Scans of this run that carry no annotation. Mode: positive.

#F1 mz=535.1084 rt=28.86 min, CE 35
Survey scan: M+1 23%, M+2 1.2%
data = [(359.0894,1.00)]

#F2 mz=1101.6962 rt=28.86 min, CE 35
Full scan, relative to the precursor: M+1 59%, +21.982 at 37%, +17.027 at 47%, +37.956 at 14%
data = [(339.1993,0.06),(485.2916,0.22),(486.3351,0.08),(504.2172,0.06),(607.2979,0.10),(647.2561,0.31),(665.2146,1.00),(891.2986,0.08),(892.1837,0.06),(1043.3689,0.14),(1083.4790,0.25)]

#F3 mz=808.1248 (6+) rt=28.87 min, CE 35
data = [(685.3713,0.20),(741.7273,0.18),(742.4357,0.17),(759.9047,0.62),(767.1908,0.09),(837.8454,0.10),(840.7312,0.33),(846.8130,0.13),(847.4850,0.16),(900.1255,0.13),(903.6225,0.17),(919.1425,0.39),(1012.8860,1.00),(1120.5577,0.18)]

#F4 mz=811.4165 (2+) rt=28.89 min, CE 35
data = [(666.0793,0.25),(680.0502,0.69),(680.9407,0.13),(722.6991,0.20),(727.6638,0.07),(736.6047,1.00),(737.4412,0.18),(788.1103,0.14),(793.2626,0.08),(1065.4260,0.10),(1164.4688,0.22),(1165.4719,0.16),(1221.4570,0.10),(1222.4833,0.09)]

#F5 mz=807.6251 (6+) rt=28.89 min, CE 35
data = [(685.2263,0.14),(741.7658,0.13),(742.5043,0.12),(759.8584,0.67),(837.9858,0.08),(840.7227,0.31),(847.0289,0.27),(900.0815,0.16),(903.3884,0.18),(904.1507,0.13),(918.9322,0.37),(919.5803,0.09),(1012.8795,1.00),(1120.6553,0.20)]

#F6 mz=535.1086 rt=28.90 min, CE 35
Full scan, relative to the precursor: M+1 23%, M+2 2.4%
data = [(359.1095,1.00)]

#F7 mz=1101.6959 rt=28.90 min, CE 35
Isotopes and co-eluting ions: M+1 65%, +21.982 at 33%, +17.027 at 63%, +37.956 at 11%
data = [(339.1407,0.07),(391.3227,0.04),(485.2569,0.21),(486.3481,0.10),(607.3538,0.12),(632.4379,0.05),(647.2415,0.31),(665.2135,1.00),(891.4489,0.05),(892.2933,0.04),(970.4414,0.05),(988.4044,0.04),(1043.2842,0.16),(1083.6150,0.26)]

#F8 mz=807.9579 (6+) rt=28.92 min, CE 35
data = [(685.3997,0.19),(741.6918,0.20),(759.8530,0.62),(767.2370,0.07),(837.9895,0.07),(840.7742,0.32),(842.4765,0.08),(846.8253,0.20),(847.5220,0.11),(903.5854,0.22),(919.0737,0.53),(987.6877,0.11),(1012.8066,1.00),(1120.7098,0.20)]

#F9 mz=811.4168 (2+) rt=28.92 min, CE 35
data = [(666.0511,0.23),(680.0275,0.63),(680.8254,0.12),(722.5782,0.16),(727.6760,0.09),(736.5690,1.00),(737.4266,0.18),(788.0991,0.14),(994.4216,0.06),(1065.4104,0.09),(1164.4581,0.18),(1165.4268,0.14),(1221.5098,0.10),(1222.5010,0.09)]

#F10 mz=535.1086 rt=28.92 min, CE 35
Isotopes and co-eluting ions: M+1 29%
data = [(359.0516,1.00)]

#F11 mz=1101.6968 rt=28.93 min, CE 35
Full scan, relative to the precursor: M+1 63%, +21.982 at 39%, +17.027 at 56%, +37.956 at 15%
data = [(339.2754,0.09),(485.2940,0.19),(486.2946,0.07),(504.1664,0.04),(514.1836,0.05),(607.3715,0.10),(632.2556,0.04),(647.3779,0.25),(665.2250,1.00),(891.5541,0.07),(892.4608,0.05),(970.3594,0.06),(1043.3743,0.18),(1083.5240,0.24)]

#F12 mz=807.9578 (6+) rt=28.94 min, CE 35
data = [(685.4502,0.13),(733.0728,0.10),(741.9164,0.25),(759.8965,0.78),(767.3029,0.10),(837.9634,0.12),(840.4661,0.21),(841.0937,0.09),(847.0294,0.24),(899.8810,0.11),(903.4778,0.25),(918.9625,0.49),(1012.8831,1.00),(1120.4691,0.18)]

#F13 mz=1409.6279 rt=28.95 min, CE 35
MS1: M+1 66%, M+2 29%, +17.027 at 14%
data = [(971.3807,1.00),(1181.3453,0.37)]

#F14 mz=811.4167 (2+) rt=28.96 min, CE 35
data = [(666.0664,0.21),(679.7781,0.34),(680.4688,0.41),(722.6399,0.18),(727.7373,0.08),(736.5634,1.00),(737.3029,0.21),(788.1112,0.18),(793.2114,0.07),(1065.4484,0.09),(1164.4598,0.18),(1165.4323,0.16),(1221.3984,0.10),(1222.4377,0.10)]

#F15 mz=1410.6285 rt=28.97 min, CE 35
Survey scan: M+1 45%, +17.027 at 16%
data = [(970.1766,1.00),(1056.4219,0.75)]

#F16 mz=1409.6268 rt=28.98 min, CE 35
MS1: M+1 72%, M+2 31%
data = [(1253.5820,1.00)]

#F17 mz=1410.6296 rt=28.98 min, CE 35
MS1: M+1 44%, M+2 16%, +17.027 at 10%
data = [(1098.9760,1.00)]

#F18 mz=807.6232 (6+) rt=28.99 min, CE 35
data = [(685.4559,0.13),(742.0267,0.27),(759.9404,0.58),(767.3986,0.09),(837.9036,0.10),(840.6766,0.28),(846.8493,0.22),(847.5452,0.07),(900.1118,0.14),(903.6408,0.21),(918.7395,0.13),(919.3545,0.28),(1012.9448,1.00),(1120.6284,0.20)]

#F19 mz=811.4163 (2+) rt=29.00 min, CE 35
data = [(666.0431,0.20),(679.7272,0.39),(680.4786,0.46),(722.5806,0.19),(736.5551,1.00),(737.4341,0.15),(787.8046,0.08),(788.4946,0.08),(793.2100,0.08),(1065.3427,0.08),(1164.4839,0.18),(1165.4757,0.15),(1221.5090,0.11),(1222.4833,0.07)]

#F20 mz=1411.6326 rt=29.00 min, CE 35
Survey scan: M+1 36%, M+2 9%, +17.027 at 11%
data = [(1125.2559,1.00),(1204.6846,0.58),(1205.2883,0.10)]

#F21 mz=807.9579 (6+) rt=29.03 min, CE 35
data = [(685.2623,0.10),(741.6884,0.17),(742.4954,0.07),(759.8853,0.60),(837.7908,0.06),(840.7282,0.27),(847.0562,0.23),(868.7546,0.07),(899.9104,0.12),(903.6086,0.22),(919.0408,0.38),(1012.8561,1.00),(1120.2148,0.12),(1120.8934,0.15)]

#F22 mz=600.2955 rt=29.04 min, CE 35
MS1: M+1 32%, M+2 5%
data = [(368.2572,0.04),(453.1777,1.00)]

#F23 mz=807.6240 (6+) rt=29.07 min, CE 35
data = [(685.2320,0.09),(741.9622,0.31),(759.7587,0.58),(760.4159,0.13),(767.1313,0.13),(840.6090,0.28),(846.9960,0.22),(899.9138,0.14),(903.5479,0.23),(918.8240,0.18),(919.5132,0.13),(987.6174,0.07),(1012.8383,1.00),(1120.4519,0.18)]

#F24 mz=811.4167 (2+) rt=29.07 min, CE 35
data = [(665.7690,0.16),(666.5546,0.14),(680.0355,0.75),(680.9435,0.15),(722.6125,0.22),(736.5388,1.00),(737.3985,0.23),(788.0331,0.15),(788.8386,0.07),(1065.4521,0.10),(1164.4233,0.21),(1165.5205,0.15),(1221.5167,0.11),(1222.5422,0.09)]

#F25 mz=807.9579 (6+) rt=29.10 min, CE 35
data = [(685.3578,0.11),(741.9446,0.26),(759.8138,0.70),(767.3907,0.12),(837.9883,0.10),(840.6835,0.29),(847.0214,0.29),(900.0538,0.16),(903.1904,0.09),(903.8108,0.16),(918.9551,0.39),(919.5769,0.09),(1012.8938,1.00),(1120.6241,0.23)]

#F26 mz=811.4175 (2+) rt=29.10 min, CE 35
data = [(666.1336,0.35),(679.7598,0.60),(680.4988,0.62),(722.6068,0.23),(736.3069,0.83),(736.9691,1.00),(787.7801,0.11),(788.4926,0.16),(793.1776,0.14),(1065.3627,0.14),(1164.5190,0.35),(1165.5536,0.24),(1221.4922,0.17),(1222.4568,0.13)]

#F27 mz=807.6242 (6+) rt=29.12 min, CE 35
data = [(685.4658,0.10),(732.9482,0.09),(741.8903,0.21),(759.8782,0.68),(767.1207,0.08),(837.8375,0.07),(840.6976,0.27),(842.6671,0.09),(846.9297,0.24),(899.9382,0.10),(903.4860,0.22),(919.0027,0.27),(1012.9136,1.00),(1120.4078,0.13)]

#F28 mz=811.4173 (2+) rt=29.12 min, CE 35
data = [(666.0267,0.22),(680.0162,0.63),(680.9667,0.10),(722.6342,0.18),(727.7206,0.06),(736.5215,1.00),(737.3422,0.17),(788.1353,0.17),(793.0051,0.07),(1065.4115,0.09),(1164.4561,0.23),(1165.4860,0.13),(1221.5375,0.09),(1222.4761,0.10)]

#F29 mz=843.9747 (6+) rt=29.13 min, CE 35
data = [(685.4597,0.25),(741.9472,0.35),(814.0873,0.17),(814.6882,0.60),(877.7451,0.28),(895.2010,1.00),(903.6709,0.29),(923.6211,0.15),(951.7827,0.14),(973.0781,0.18),(991.8154,0.65),(1072.5624,0.16),(1085.5724,0.79),(1193.1948,0.17)]

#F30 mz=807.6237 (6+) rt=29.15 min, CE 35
data = [(685.4224,0.14),(741.8926,0.32),(759.9144,0.82),(767.3367,0.10),(838.2524,0.09),(840.7035,0.28),(846.7728,0.16),(847.5344,0.09),(899.9140,0.16),(903.2156,0.09),(903.8976,0.11),(919.2654,0.43),(1012.9228,1.00),(1120.9611,0.08)]

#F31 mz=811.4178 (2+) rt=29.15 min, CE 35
data = [(666.0610,0.31),(680.0624,1.00),(680.9354,0.18),(722.3633,0.14),(722.9844,0.15),(736.2391,0.65),(736.9756,0.94),(788.0449,0.19),(792.9949,0.08),(1065.3638,0.11),(1164.4939,0.30),(1165.4650,0.18),(1221.4792,0.14),(1222.4966,0.12)]

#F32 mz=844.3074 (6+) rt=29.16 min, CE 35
data = [(685.4990,0.26),(741.8525,0.57),(814.2576,0.61),(814.8888,0.52),(877.5180,0.21),(894.9572,0.74),(895.5804,0.69),(903.4758,0.26),(910.6437,0.22),(923.2714,0.21),(991.7315,0.68),(992.6155,0.23),(1072.3787,0.26),(1085.5796,1.00)]

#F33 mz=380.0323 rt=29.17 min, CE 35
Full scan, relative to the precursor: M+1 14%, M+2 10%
data = [(309.9882,0.09),(311.0024,0.30),(311.9322,1.00)]

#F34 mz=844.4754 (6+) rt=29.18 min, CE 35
data = [(685.3864,0.23),(741.9424,0.45),(814.4272,0.80),(877.7078,0.22),(895.3740,0.87),(903.7853,0.24),(910.8483,0.17),(923.3923,0.18),(951.7010,0.19),(972.8061,0.28),(991.6026,0.42),(992.3293,0.31),(1085.5813,1.00),(1193.2725,0.19)]

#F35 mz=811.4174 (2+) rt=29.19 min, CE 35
data = [(666.1176,0.32),(680.0907,0.84),(680.9821,0.19),(722.5734,0.24),(736.2533,0.54),(736.9524,1.00),(788.1286,0.20),(793.0521,0.10),(1065.3870,0.10),(1066.4604,0.09),(1164.4995,0.21),(1165.4808,0.22),(1221.4188,0.10),(1222.4456,0.13)]

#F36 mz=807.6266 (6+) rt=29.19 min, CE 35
data = [(685.5157,0.17),(733.1134,0.11),(741.9608,0.31),(759.9985,1.00),(767.2331,0.10),(840.8325,0.45),(847.0946,0.37),(900.0844,0.17),(903.6218,0.33),(918.7373,0.20),(919.3425,0.43),(1012.6854,0.75),(1013.3713,0.63),(1120.7069,0.30)]

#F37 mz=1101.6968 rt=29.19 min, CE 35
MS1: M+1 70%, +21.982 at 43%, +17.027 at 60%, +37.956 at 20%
data = [(339.2009,0.05),(391.2388,0.05),(485.2751,0.18),(486.2886,0.07),(607.1829,0.11),(647.2684,0.30),(665.2522,1.00),(891.3220,0.06),(988.4684,0.04),(1043.3304,0.13),(1083.5393,0.27)]

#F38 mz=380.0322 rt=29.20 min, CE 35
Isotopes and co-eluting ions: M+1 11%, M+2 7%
data = [(310.0913,0.11),(311.1470,0.40),(311.9180,1.00)]

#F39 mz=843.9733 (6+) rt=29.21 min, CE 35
data = [(685.2747,0.15),(741.9344,0.44),(814.4295,0.79),(878.2338,0.10),(895.2480,1.00),(903.3755,0.21),(904.1183,0.09),(910.7130,0.10),(951.7936,0.23),(972.6387,0.20),(991.7369,0.59),(1072.1423,0.12),(1085.5842,0.96),(1193.2766,0.22)]

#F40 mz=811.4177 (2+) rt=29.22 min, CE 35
data = [(665.8491,0.11),(666.5068,0.14),(679.7311,0.35),(680.4402,0.43),(722.5891,0.20),(736.5493,1.00),(737.4382,0.14),(788.1378,0.16),(793.5441,0.08),(1065.3492,0.09),(1164.4524,0.16),(1165.4573,0.15),(1221.4375,0.10),(1222.4097,0.08)]

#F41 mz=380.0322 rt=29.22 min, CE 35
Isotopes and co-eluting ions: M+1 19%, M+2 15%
data = [(309.9778,0.09),(310.9962,0.35),(311.9343,1.00)]

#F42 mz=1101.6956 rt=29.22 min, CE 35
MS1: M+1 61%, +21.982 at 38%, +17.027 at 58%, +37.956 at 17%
data = [(339.2429,0.08),(391.2646,0.05),(485.2901,0.19),(486.2289,0.09),(504.2961,0.09),(607.3510,0.11),(647.2383,0.34),(665.3021,1.00),(891.4131,0.05),(892.3506,0.05),(970.3934,0.07),(988.3522,0.04),(1043.4392,0.16),(1083.6257,0.25)]

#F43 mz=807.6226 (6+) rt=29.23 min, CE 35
data = [(685.3877,0.22),(741.9938,0.39),(759.9733,0.95),(837.9670,0.15),(840.7297,0.53),(846.9738,0.47),(848.1525,0.13),(900.0534,0.22),(903.5400,0.33),(919.0728,0.58),(987.5561,0.15),(1012.6976,1.00),(1013.3069,0.56),(1120.5676,0.25)]

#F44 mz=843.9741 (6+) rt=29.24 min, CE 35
data = [(685.2604,0.16),(741.7244,0.29),(742.3733,0.18),(814.5119,0.96),(877.7107,0.23),(895.2015,0.85),(903.5940,0.20),(923.4284,0.12),(951.5910,0.16),(972.8504,0.24),(991.8770,0.61),(1072.8979,0.12),(1085.5815,1.00),(1193.9290,0.13)]

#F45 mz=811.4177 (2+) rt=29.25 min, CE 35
data = [(665.9988,0.20),(680.0401,0.72),(680.9744,0.15),(722.2505,0.07),(722.9457,0.14),(727.5840,0.08),(736.5670,1.00),(737.4147,0.20),(788.0942,0.16),(1065.4000,0.10),(1164.4238,0.18),(1165.4653,0.18),(1221.4688,0.09),(1222.4963,0.10)]

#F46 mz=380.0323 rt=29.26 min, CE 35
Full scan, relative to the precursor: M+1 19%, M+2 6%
data = [(310.0057,0.08),(311.0823,0.35),(311.9421,1.00)]

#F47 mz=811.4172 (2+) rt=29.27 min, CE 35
data = [(666.1011,0.25),(679.8511,0.35),(680.4814,0.42),(722.6262,0.17),(727.5682,0.05),(736.5696,1.00),(737.4276,0.15),(788.0605,0.15),(793.2081,0.07),(1065.3940,0.10),(1164.4772,0.19),(1165.4944,0.13),(1221.4236,0.09),(1222.4546,0.09)]

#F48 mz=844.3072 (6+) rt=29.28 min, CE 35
data = [(685.4808,0.22),(741.8721,0.53),(814.4247,0.94),(877.6769,0.34),(895.2828,1.00),(903.4354,0.30),(923.5268,0.17),(951.4095,0.15),(972.9600,0.23),(991.6499,0.46),(992.2710,0.25),(1072.4883,0.15),(1085.5804,0.98),(1193.0999,0.12)]

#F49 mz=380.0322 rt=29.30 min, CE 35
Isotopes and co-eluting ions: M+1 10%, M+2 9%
data = [(309.9946,0.10),(311.0080,0.35),(311.9396,1.00)]

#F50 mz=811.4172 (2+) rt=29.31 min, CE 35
data = [(665.7395,0.12),(666.4373,0.17),(680.0700,0.74),(681.0900,0.09),(722.6069,0.17),(736.5850,1.00),(737.4536,0.19),(788.0461,0.13),(793.0507,0.07),(1065.3877,0.08),(1164.4666,0.23),(1165.4459,0.17),(1221.4846,0.11),(1222.4475,0.09)]

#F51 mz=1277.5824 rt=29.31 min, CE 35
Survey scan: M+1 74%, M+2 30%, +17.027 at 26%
data = [(385.1068,0.66),(959.7765,0.85),(999.5200,1.00)]

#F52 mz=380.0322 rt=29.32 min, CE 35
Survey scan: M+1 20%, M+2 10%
data = [(310.0143,0.08),(310.9832,0.28),(311.9381,1.00)]

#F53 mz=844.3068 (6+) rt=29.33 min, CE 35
data = [(685.3640,0.28),(741.9761,0.52),(814.3953,0.98),(877.4887,0.22),(895.1695,0.88),(903.3472,0.22),(923.3923,0.14),(951.6940,0.26),(972.6417,0.25),(991.6677,0.43),(1072.3481,0.16),(1085.5323,1.00),(1193.2831,0.15),(1806.9323,0.38)]

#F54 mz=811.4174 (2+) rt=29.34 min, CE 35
data = [(665.9855,0.30),(679.7492,0.38),(680.4451,0.60),(722.6824,0.23),(728.1653,0.08),(736.2878,0.58),(736.9348,1.00),(788.0989,0.21),(1065.3793,0.11),(1066.4468,0.08),(1164.5094,0.26),(1165.5253,0.21),(1221.5104,0.14),(1222.4885,0.13)]

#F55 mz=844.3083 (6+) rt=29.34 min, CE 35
data = [(685.3823,0.28),(732.9510,0.16),(741.8074,0.36),(790.8885,0.11),(814.3803,0.67),(877.6236,0.19),(895.0798,0.63),(903.6461,0.21),(923.3204,0.18),(951.7427,0.15),(972.7166,0.20),(991.7053,0.42),(1085.5436,1.00),(1193.2521,0.17)]

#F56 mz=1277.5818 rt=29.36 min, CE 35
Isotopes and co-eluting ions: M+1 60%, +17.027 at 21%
data = [(473.1667,0.34),(494.0156,0.72),(878.4664,0.44),(1055.7384,0.26),(1203.9653,1.00)]

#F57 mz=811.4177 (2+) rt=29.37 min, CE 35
data = [(666.0635,0.22),(680.0386,0.62),(680.9562,0.10),(722.5995,0.19),(736.5705,1.00),(737.4278,0.14),(788.0320,0.16),(793.1494,0.07),(1065.3306,0.07),(1066.4310,0.07),(1164.4576,0.17),(1165.5085,0.14),(1221.5081,0.10),(1222.4591,0.08)]

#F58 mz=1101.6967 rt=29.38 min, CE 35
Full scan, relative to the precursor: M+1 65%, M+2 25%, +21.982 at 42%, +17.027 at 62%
data = [(339.1184,0.08),(485.3046,0.18),(486.2499,0.09),(607.3528,0.12),(632.1738,0.04),(647.2611,0.30),(665.2278,1.00),(891.3118,0.05),(892.2244,0.06),(988.2568,0.04),(1043.3307,0.15),(1083.6946,0.20)]

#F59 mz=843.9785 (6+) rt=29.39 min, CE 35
data = [(685.3229,0.23),(741.9292,0.52),(790.8387,0.10),(814.4227,0.93),(877.6159,0.13),(895.2372,1.00),(903.5070,0.27),(910.4902,0.13),(923.5825,0.14),(973.1888,0.10),(987.6020,0.10),(991.6479,0.50),(1085.6327,0.91),(1193.1299,0.15)]

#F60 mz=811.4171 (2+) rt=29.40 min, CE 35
data = [(666.0776,0.33),(679.7356,0.43),(680.4322,0.70),(722.6710,0.24),(736.2807,0.65),(736.9885,1.00),(788.5254,0.21),(793.0381,0.08),(793.8824,0.10),(1065.4102,0.12),(1164.5022,0.24),(1165.5154,0.23),(1221.5204,0.12),(1222.5138,0.12)]

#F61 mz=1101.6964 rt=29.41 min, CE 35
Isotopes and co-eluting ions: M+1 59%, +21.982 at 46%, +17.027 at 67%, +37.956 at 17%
data = [(339.0800,0.06),(391.2001,0.07),(485.2877,0.18),(486.2741,0.11),(514.3171,0.04),(607.3700,0.11),(632.2999,0.07),(647.3251,0.29),(665.2137,1.00),(891.3235,0.05),(892.2661,0.05),(988.4739,0.05),(1043.3690,0.17),(1083.4891,0.30)]

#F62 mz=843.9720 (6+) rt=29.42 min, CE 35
data = [(685.3033,0.25),(732.9997,0.18),(741.8338,0.40),(790.5455,0.12),(814.2603,0.71),(877.6297,0.20),(895.1085,0.97),(903.5195,0.21),(910.6241,0.13),(923.3608,0.18),(951.5989,0.15),(972.7637,0.25),(991.6241,0.55),(1085.5707,1.00)]

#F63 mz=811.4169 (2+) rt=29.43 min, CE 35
data = [(666.0617,0.24),(680.0474,0.79),(680.9693,0.14),(722.6502,0.19),(727.6285,0.06),(736.5916,1.00),(737.5273,0.20),(788.1810,0.18),(1065.3890,0.08),(1066.4558,0.08),(1164.4873,0.21),(1165.5151,0.17),(1221.4597,0.13),(1222.5074,0.08)]

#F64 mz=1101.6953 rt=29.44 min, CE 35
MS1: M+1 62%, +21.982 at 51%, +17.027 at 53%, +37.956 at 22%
data = [(339.1535,0.04),(485.2347,0.15),(486.2550,0.09),(607.3933,0.09),(647.3234,0.28),(665.2745,1.00),(891.3621,0.04),(892.2308,0.06),(988.3978,0.05),(1043.4426,0.19),(1083.5292,0.26)]

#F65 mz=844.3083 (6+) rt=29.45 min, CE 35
data = [(733.0363,0.15),(741.9211,0.41),(814.4212,1.00),(877.6861,0.17),(895.1723,0.99),(903.4013,0.26),(923.4534,0.17),(951.6212,0.13),(972.7920,0.38),(991.7077,0.57),(1072.2134,0.14),(1085.3719,0.66),(1086.0186,0.33),(1193.3135,0.15)]

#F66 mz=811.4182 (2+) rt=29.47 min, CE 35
data = [(666.1293,0.23),(680.0226,0.68),(681.0136,0.13),(722.6089,0.17),(727.6152,0.07),(736.5887,1.00),(737.4552,0.23),(788.0938,0.14),(1065.3691,0.09),(1066.4270,0.08),(1164.4272,0.21),(1165.4264,0.17),(1221.5361,0.10),(1222.5040,0.10)]

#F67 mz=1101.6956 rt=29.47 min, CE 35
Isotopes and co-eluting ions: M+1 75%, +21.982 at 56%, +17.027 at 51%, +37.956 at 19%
data = [(339.2423,0.07),(485.2685,0.13),(486.3215,0.11),(504.3108,0.05),(607.2017,0.11),(647.2711,0.26),(665.2617,1.00),(892.1979,0.07),(1043.2983,0.17),(1083.5873,0.26)]

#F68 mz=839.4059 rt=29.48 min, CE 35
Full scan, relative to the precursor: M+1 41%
data = [(285.2125,0.34),(376.3226,0.08),(397.3105,0.26),(415.2283,1.00),(578.5380,0.04),(663.0523,0.21),(676.4002,0.13),(727.9302,0.04)]

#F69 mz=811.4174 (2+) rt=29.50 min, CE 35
data = [(666.1041,0.24),(680.0367,0.62),(680.9026,0.15),(722.5358,0.19),(736.5505,1.00),(737.4306,0.13),(787.7640,0.09),(788.5255,0.11),(793.2143,0.06),(1065.3679,0.09),(1164.4659,0.22),(1165.4561,0.14),(1221.4639,0.09),(1222.4869,0.08)]

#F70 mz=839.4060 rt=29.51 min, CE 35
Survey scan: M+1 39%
data = [(285.3339,0.15),(379.4117,0.07),(384.2118,0.05),(397.1812,0.24),(415.2420,1.00),(431.2512,0.09),(578.2816,0.11),(579.2545,0.05),(662.5070,0.05),(663.3221,0.22),(676.2339,0.20),(677.2375,0.06),(740.0543,0.11),(741.8253,0.07)]

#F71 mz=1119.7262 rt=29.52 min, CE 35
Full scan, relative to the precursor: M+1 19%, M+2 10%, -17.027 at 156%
data = [(617.3839,0.92),(777.9487,1.00)]

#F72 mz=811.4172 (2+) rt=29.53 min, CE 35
data = [(666.1152,0.32),(679.7086,0.37),(680.4634,0.62),(722.6034,0.28),(727.9019,0.10),(736.2294,0.78),(736.9694,1.00),(788.1635,0.19),(793.5677,0.12),(1065.4126,0.14),(1164.4618,0.27),(1165.4923,0.19),(1221.4885,0.13),(1222.4988,0.12)]

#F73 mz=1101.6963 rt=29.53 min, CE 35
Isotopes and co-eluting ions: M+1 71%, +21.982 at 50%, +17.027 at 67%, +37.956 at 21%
data = [(339.2965,0.06),(485.3158,0.18),(486.2999,0.09),(514.3231,0.05),(607.2623,0.11),(647.3129,0.27),(665.2027,1.00),(891.4624,0.06),(892.4412,0.06),(970.4409,0.05),(988.4750,0.05),(1043.4447,0.15),(1083.6013,0.27)]

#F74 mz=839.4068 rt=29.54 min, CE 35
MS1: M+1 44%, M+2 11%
data = [(285.3145,0.16),(397.3840,0.11),(402.4396,0.07),(415.2302,1.00),(577.6902,0.08),(578.4748,0.23),(579.3608,0.22),(658.5410,0.06),(662.4916,0.16),(663.5935,0.13),(676.3196,0.28),(677.3348,0.13),(740.2645,0.10),(741.4734,0.09)]

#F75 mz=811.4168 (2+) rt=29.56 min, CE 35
data = [(666.0451,0.34),(680.0175,0.84),(680.8185,0.13),(722.6019,0.23),(736.2512,0.62),(736.9446,1.00),(788.1642,0.16),(788.9343,0.10),(1065.4138,0.11),(1066.3735,0.10),(1164.4794,0.25),(1165.4835,0.21),(1221.4850,0.12),(1222.4941,0.12)]

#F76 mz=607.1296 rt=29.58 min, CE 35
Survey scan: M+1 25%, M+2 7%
data = [(359.0781,1.00),(395.2087,0.17)]

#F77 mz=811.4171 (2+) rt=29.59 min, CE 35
data = [(666.0881,0.30),(679.7785,0.47),(680.5137,0.56),(722.6453,0.25),(736.2416,0.69),(736.9687,1.00),(788.0506,0.24),(793.1413,0.10),(994.3448,0.08),(1065.3973,0.11),(1164.4988,0.25),(1165.5222,0.18),(1221.5598,0.12),(1222.5088,0.09)]

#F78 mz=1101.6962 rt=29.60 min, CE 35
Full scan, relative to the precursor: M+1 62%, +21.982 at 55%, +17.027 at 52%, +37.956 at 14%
data = [(339.2515,0.06),(485.2384,0.16),(486.2233,0.09),(504.1189,0.06),(607.3411,0.10),(647.3201,0.26),(665.2411,1.00),(891.3884,0.06),(892.3492,0.05),(970.4821,0.05),(1043.4808,0.15),(1083.5470,0.23)]

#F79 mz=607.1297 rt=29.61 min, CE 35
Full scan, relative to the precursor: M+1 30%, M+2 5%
data = [(359.0792,1.00),(363.2533,0.05),(395.2472,0.50)]

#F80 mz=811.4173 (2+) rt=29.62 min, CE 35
data = [(665.8098,0.17),(666.4459,0.17),(680.0390,0.92),(680.9658,0.17),(722.6166,0.26),(736.2510,0.75),(736.9586,1.00),(788.0753,0.24),(793.1011,0.10),(1065.3463,0.13),(1164.4890,0.31),(1165.4922,0.19),(1221.4172,0.13),(1222.4149,0.12)]

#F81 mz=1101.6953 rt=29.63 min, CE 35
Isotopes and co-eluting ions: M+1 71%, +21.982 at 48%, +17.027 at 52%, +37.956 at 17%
data = [(485.2411,0.19),(486.2332,0.08),(504.2245,0.07),(607.3545,0.10),(647.2356,0.24),(665.2715,1.00),(891.3124,0.06),(892.3972,0.04),(1043.5178,0.14),(1083.5615,0.25)]

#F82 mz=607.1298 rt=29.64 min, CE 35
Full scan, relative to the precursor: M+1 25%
data = [(344.0696,0.04),(359.0756,1.00),(363.1592,0.05),(395.2150,0.64)]

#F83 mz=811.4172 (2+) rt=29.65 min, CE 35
data = [(666.1246,0.34),(679.8184,0.55),(680.4841,0.65),(722.6414,0.28),(727.9796,0.10),(736.2454,0.73),(736.9329,1.00),(788.0787,0.29),(793.0816,0.11),(1065.3307,0.13),(1164.4985,0.36),(1165.4797,0.23),(1221.4999,0.17),(1222.4768,0.14)]

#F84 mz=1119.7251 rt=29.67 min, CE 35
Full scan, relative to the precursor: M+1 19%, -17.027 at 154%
data = [(623.2719,1.00),(978.7781,0.61),(989.2393,0.34)]

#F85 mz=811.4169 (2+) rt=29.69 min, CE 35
data = [(666.0723,0.22),(680.0413,0.68),(680.9551,0.12),(722.6393,0.20),(736.5845,1.00),(737.4549,0.17),(788.0184,0.17),(793.0085,0.06),(1065.3361,0.08),(1066.4392,0.07),(1164.4736,0.16),(1165.4795,0.13),(1221.4131,0.10),(1222.4613,0.08)]

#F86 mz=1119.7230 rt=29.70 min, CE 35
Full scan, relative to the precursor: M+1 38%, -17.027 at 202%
data = [(605.5319,0.22),(729.2395,0.21),(859.4639,1.00),(977.7467,0.16),(1091.8066,0.41)]

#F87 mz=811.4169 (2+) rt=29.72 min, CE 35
data = [(665.7542,0.20),(666.5042,0.21),(680.0861,1.00),(680.9910,0.16),(722.6584,0.24),(736.2735,0.66),(736.9955,0.93),(788.0943,0.18),(1065.3875,0.14),(1066.4775,0.11),(1164.4958,0.26),(1165.5133,0.20),(1221.4600,0.13),(1222.5045,0.10)]

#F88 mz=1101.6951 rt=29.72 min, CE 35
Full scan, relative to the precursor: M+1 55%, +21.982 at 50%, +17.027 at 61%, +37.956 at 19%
data = [(339.0790,0.07),(485.2652,0.15),(486.2448,0.09),(504.3082,0.06),(536.1797,0.04),(607.2710,0.12),(632.2893,0.04),(647.3480,0.27),(665.2208,1.00),(891.3677,0.07),(892.3511,0.05),(988.3705,0.04),(1043.4142,0.18),(1083.6117,0.24)]

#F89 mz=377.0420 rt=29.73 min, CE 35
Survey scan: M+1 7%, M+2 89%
data = [(307.9547,0.61),(308.9673,1.00)]

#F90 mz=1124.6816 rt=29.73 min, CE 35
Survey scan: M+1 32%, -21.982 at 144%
data = [(863.4767,0.04),(994.5496,0.09),(995.5359,0.07),(1037.5270,0.04),(1038.4792,0.06),(1065.5641,0.77),(1066.5505,1.00),(1067.6062,0.05),(1096.6497,0.04),(1105.6239,0.18),(1106.6082,0.25)]

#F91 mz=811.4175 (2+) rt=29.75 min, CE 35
data = [(666.0999,0.28),(666.8682,0.08),(680.0685,0.89),(680.9797,0.17),(722.6821,0.25),(736.3342,0.68),(736.9846,1.00),(788.1445,0.23),(793.5604,0.11),(1065.4089,0.10),(1164.4841,0.28),(1165.5203,0.20),(1221.4806,0.12),(1222.5022,0.13)]

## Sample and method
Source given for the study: Spinacia oleracea
Instrument: LTQ-FT (Thermo Fisher Scientific)
This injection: organism: Spinacia oleracea; tissue: leaf; treatment: no film
